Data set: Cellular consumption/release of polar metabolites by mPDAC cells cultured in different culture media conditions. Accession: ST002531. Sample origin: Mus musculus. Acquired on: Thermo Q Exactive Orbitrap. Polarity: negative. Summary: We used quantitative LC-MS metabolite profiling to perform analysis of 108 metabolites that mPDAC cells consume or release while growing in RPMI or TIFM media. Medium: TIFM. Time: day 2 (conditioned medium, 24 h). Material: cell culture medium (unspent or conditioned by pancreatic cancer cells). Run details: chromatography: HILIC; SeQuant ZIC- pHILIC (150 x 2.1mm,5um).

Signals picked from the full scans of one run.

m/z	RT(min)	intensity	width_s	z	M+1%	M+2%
304.055	6.62	6.9e4	12	-	-	-
184.970	6.62	3.1e4	44	-	-	-
140.720	6.62	2.0e4	5	-	-	-
300.123	6.64	6.0e4	15	-	-	-
199.002	6.64	3.2e4	43	-	-	-
120.618	6.64	2.1e4	7	-	-	-
93.010	6.64	2.0e4	13	-	-	-
152.004	6.66	1.1e5	29	-	-	-
334.060	6.66	6.4e4	14	-	-	-
77.015	6.66	6.0e4	17	-	-	-
134.083	6.66	5.4e4	7	-	-	-
101.025	6.66	5.1e4	23	-	-	-
139.027	6.66	4.0e4	19	-	-	-
423.918	6.66	3.4e4	7	-	-	-
226.077	6.66	3.0e4	12	-	-	-
121.030	6.66	2.1e4	33	-	-	-
244.966	6.68	3.7e4	38	-	-	-
94.972	6.68	2.1e4	11	-	-	-
140.920	6.68	2.0e4	25	-	-	-
139.020	6.70	1.0e5	17	-	-	-
384.156	6.70	4.7e4	12	-	-	-
247.070	6.70	4.1e4	13	-	-	-
423.931	6.70	3.9e4	12	-	-	-
637.891	6.70	3.1e4	10	-	-	-
134.974	6.70	2.8e4	31	-	-	-
388.144	6.70	2.5e4	14	-	-	-
174.964	6.70	2.0e4	27	-	-	-
330.072	6.72	1.3e5	15	1	15	-
149.048	6.72	4.9e4	8	-	-	-
351.059	6.72	3.3e4	14	-	-	-
91.041	6.72	3.0e4	24	-	-	-
81.047	6.72	2.6e4	25	-	-	-
88.041	6.72	2.5e4	19	-	-	-
116.036	6.74	1.1e5	18	-	-	-
166.083	6.74	7.5e4	27	-	-	-
270.067	6.74	3.3e4	13	-	-	-
253.021	6.74	3.2e4	31	-	-	-
160.951	6.74	2.5e4	30	-	-	-
293.046	6.74	2.3e4	18	-	-	-
142.918	6.74	2.1e4	25	-	-	-
244.034	6.76	3.7e4	18	-	-	-
141.925	6.76	3.0e4	56	-	-	-
289.058	6.76	2.6e4	19	-	-	-
107.935	6.76	2.1e4	27	-	-	-
76.971	6.78	1.7e5	13	-	-	-
126.906	6.78	1.5e5	19	-	-	-
115.004	6.78	4.2e4	14	-	-	-
138.971	6.78	2.6e4	42	-	-	-
330.999	6.80	7.3e4	15	-	-	-
190.054	6.82	2.4e5	5	-	-	-
128.030	6.82	9.8e4	33	-	-	-
191.033	6.82	3.8e4	27	-	-	-
275.937	6.82	2.7e4	29	-	-	-
85.005	6.82	2.6e4	8	-	-	-
175.043	6.82	2.6e4	33	-	-	-
162.078	6.82	2.5e4	27	-	-	-
90.972	6.82	2.4e4	21	-	-	-
290.896	6.82	2.2e4	11	-	-	-
178.967	6.82	2.1e4	30	-	-	-
76.971	6.84	1.6e5	14	-	-	-
131.036	6.84	5.4e4	27	-	-	-
377.051	6.84	4.0e4	15	-	-	-
307.087	6.84	3.0e4	11	-	-	-
310.905	6.84	2.8e4	26	-	-	-
396.119	6.84	2.6e4	13	-	-	-
399.990	6.84	2.6e4	17	-	-	-
154.949	6.86	8.4e4	31	-	-	-
128.029	6.86	6.7e4	5	-	-	-
74.025	6.86	2.5e4	21	-	-	-
128.030	6.88	1.2e5	6	-	-	-
153.062	6.88	4.6e4	17	-	-	-
283.107	6.88	3.9e4	21	-	-	-
553.741	6.88	2.2e4	10	-	-	-
408.977	6.88	2.2e4	20	-	-	-
201.115	6.88	2.1e4	38	-	-	-
358.041	6.89	8.4e4	18	-	-	-
138.989	6.89	7.7e4	300	-	-	-
113.025	6.89	4.6e4	17	-	-	-
225.066	6.89	4.5e4	18	-	-	-
423.940	6.89	2.5e4	17	-	-	-
71.014	6.89	2.2e4	24	-	-	-
164.037	6.89	2.0e4	24	-	-	-
278.090	6.91	7.9e4	19	-	-	-
233.926	6.91	3.4e4	12	-	-	-
187.044	6.93	1.3e5	5	-	-	-
94.985	6.93	4.6e4	5	-	-	-
133.047	6.93	3.9e4	14	-	-	-
299.071	6.93	2.9e4	10	-	-	-
171.068	6.93	2.4e4	36	-	-	-
210.934	6.93	2.3e4	21	-	-	-
175.063	6.93	2.1e4	33	-	-	-
140.084	6.95	6.4e4	23	-	-	-
115.004	6.95	3.0e4	6	-	-	-
385.997	6.95	2.8e4	33	-	-	-
196.049	6.95	2.7e4	21	-	-	-
157.052	6.95	2.5e4	15	-	-	-
164.985	6.97	2.8e4	36	-	-	-
265.059	6.97	2.3e4	14	-	-	-
112.024	6.97	2.2e4	21	-	-	-
143.073	6.97	2.1e4	40	-	-	-
86.000	6.99	2.1e4	7	-	-	-
133.048	7.01	9.0e4	13	-	-	-
159.470	7.01	4.0e4	4	-	-	-
127.998	7.01	2.3e4	19	-	-	-
238.110	7.01	2.1e4	6	-	-	-
328.978	7.03	1.3e5	33	-	-	-
195.053	7.03	4.0e4	23	-	-	-
351.863	7.03	2.5e4	15	-	-	-
334.957	7.05	2.9e4	8	-	-	-
137.988	7.05	2.8e4	27	-	-	-
131.011	7.05	2.5e4	26	-	-	-
156.008	7.05	2.0e4	17	-	-	-
115.034	7.07	4.9e4	24	-	-	-
133.039	7.07	4.6e4	7	-	-	-
133.993	7.07	3.4e4	24	-	-	-
131.046	7.07	2.6e4	8	-	-	-
159.415	7.07	2.4e4	26	-	-	-
173.091	7.07	2.2e4	11	-	-	-
227.131	7.07	2.2e4	32	-	-	-
91.031	7.07	2.1e4	19	-	-	-
224.226	7.07	2.0e4	7	-	-	-
160.028	7.09	1.6e5	31	-	-	-
308.019	7.09	1.4e5	32	-	-	-
76.971	7.09	1.0e5	17	-	-	-
309.016	7.09	7.8e4	36	-	-	-
121.005	7.09	3.1e4	11	-	-	-
128.025	7.11	6.0e4	16	-	-	-
668.114	7.11	3.3e4	23	-	-	-
865.198	7.11	2.2e4	8	-	-	-
271.320	7.11	2.1e4	10	-	-	-
384.998	7.13	1.1e5	36	-	-	-
118.993	7.13	3.9e4	50	-	-	-
865.163	7.13	3.4e4	13	-	-	-
381.978	7.13	3.3e4	24	-	-	-
753.669	7.13	3.0e4	19	-	-	-
128.074	7.13	2.9e4	25	-	-	-
228.934	7.13	2.2e4	24	-	-	-
304.000	7.15	1.6e5	37	-	-	-
156.014	7.15	1.3e5	27	-	-	-
274.883	7.15	4.6e4	55	-	-	-
98.026	7.15	3.7e4	55	-	-	-
523.375	7.15	3.1e4	18	-	-	-
121.030	7.15	2.3e4	10	-	-	-
289.096	7.15	2.0e4	17	-	-	-
258.083	7.17	7.5e4	16	-	-	-
232.979	7.17	6.9e4	19	-	-	-
155.035	7.17	5.8e4	21	-	-	-
93.008	7.17	4.0e4	8	-	-	-
250.041	7.17	3.1e4	15	-	-	-
457.959	7.17	2.6e4	14	-	-	-
379.981	7.19	2.5e5	36	-	-	-
150.018	7.19	1.2e5	26	-	-	-
279.062	7.19	1.1e5	16	-	-	-
284.079	7.19	8.7e4	18	-	-	-
371.124	7.19	3.3e4	13	-	-	-
294.402	7.19	2.7e4	30	-	-	-
361.970	7.19	2.6e4	33	-	-	-
328.000	7.19	2.4e4	8	-	-	-
221.007	7.19	2.4e4	21	-	-	-
232.614	7.19	2.3e4	32	-	-	-
188.429	7.19	2.2e4	8	-	-	-
97.521	7.19	2.1e4	40	-	-	-
133.058	7.21	1.7e5	20	-	-	-
134.050	7.21	9.5e4	17	-	-	-
229.042	7.21	6.9e4	30	-	-	-
128.015	7.21	6.6e4	10	-	-	-
128.045	7.21	6.6e4	15	-	-	-
128.055	7.21	6.5e4	11	-	-	-
133.038	7.21	6.3e4	13	-	-	-
190.011	7.21	5.4e4	21	-	-	-
212.019	7.21	4.4e4	17	-	-	-
125.901	7.21	3.4e4	33	-	-	-
133.031	7.21	3.3e4	10	-	-	-
133.065	7.21	3.2e4	29	-	-	-
334.984	7.21	3.2e4	7	-	-	-
159.413	7.21	3.1e4	19	-	-	-
124.008	7.21	2.5e4	13	-	-	-
174.042	7.21	2.4e4	13	-	-	-
309.024	7.21	2.4e4	33	-	-	-
138.021	7.21	2.3e4	11	-	-	-
255.983	7.21	2.1e4	23	-	-	-
242.963	7.21	2.1e4	16	-	-	-
380.909	7.21	2.0e4	23	-	-	-
135.057	7.23	1.5e5	18	-	-	-
129.033	7.23	1.5e5	20	-	-	-
267.113	7.23	1.3e5	18	-	-	-
128.023	7.23	1.3e5	20	-	-	-
349.128	7.23	1.2e5	13	-	-	-
288.086	7.23	9.3e4	14	-	-	-
128.052	7.23	9.0e4	8	-	-	-
637.881	7.23	5.2e4	13	-	-	-
354.145	7.23	5.0e4	14	-	-	-
91.001	7.23	4.6e4	7	-	-	-
159.531	7.23	3.1e4	23	-	-	-
133.035	7.23	3.0e4	12	-	-	-
168.752	7.23	2.3e4	24	-	-	-
903.497	7.23	2.0e4	14	-	-	-
360.119	7.23	2.0e4	46	-	-	-
130.846	7.23	2.0e4	20	-	-	-
115.971	7.23	2.0e4	11	-	-	-
